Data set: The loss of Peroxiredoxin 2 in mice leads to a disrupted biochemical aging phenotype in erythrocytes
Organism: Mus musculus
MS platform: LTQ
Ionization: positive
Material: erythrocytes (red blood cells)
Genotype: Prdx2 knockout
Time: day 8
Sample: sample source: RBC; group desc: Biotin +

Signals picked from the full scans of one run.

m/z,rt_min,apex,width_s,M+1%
810.6,5.45,7.6e4,2,-
678.3,5.46,1.2e5,2,-
639.4,5.46,7.5e4,2,31
766.4,5.46,7.3e4,2,58
414.2,5.47,8.4e5,2,27
458.2,5.47,6.7e5,2,28
528.1,5.47,4.5e5,2,29
463.4,5.47,3.0e5,2,31
590.3,5.47,2.1e5,2,45
634.4,5.47,1.7e5,3,49
551.4,5.47,1.3e5,2,39
411.3,5.47,1.1e5,7,-
550.3,5.47,8.8e4,3,-
382.2,5.47,4.1e5,1,30
546.3,5.47,2.4e5,2,37
814.5,5.47,1.8e5,2,64
507.4,5.47,1.7e5,1,29
365.4,5.47,1.5e5,2,-
318.2,5.47,1.0e5,3,-
836.5,5.47,9.9e4,2,62
375.3,5.47,8.8e4,2,-
424.3,5.47,7.5e4,4,-
307.0,5.48,1.3e6,2,20
329.2,5.48,3.5e5,2,-
323.3,5.48,2.7e5,3,-
370.2,5.48,1.7e5,2,28
413.5,5.48,1.4e5,3,-
322.3,5.48,7.4e4,3,-
435.4,5.48,7.1e4,7,-
470.2,5.49,6.6e5,2,35
365.9,5.49,3.5e5,2,-
475.4,5.49,1.5e5,2,-
469.5,5.49,1.3e5,2,-
746.5,5.49,7.3e4,7,-
798.5,5.49,7.0e4,3,48
828.6,5.50,1.4e6,2,52
830.6,5.50,7.3e5,2,46
850.4,5.50,5.3e5,2,46
852.5,5.50,2.5e5,2,42
391.1,5.50,1.2e5,21,-
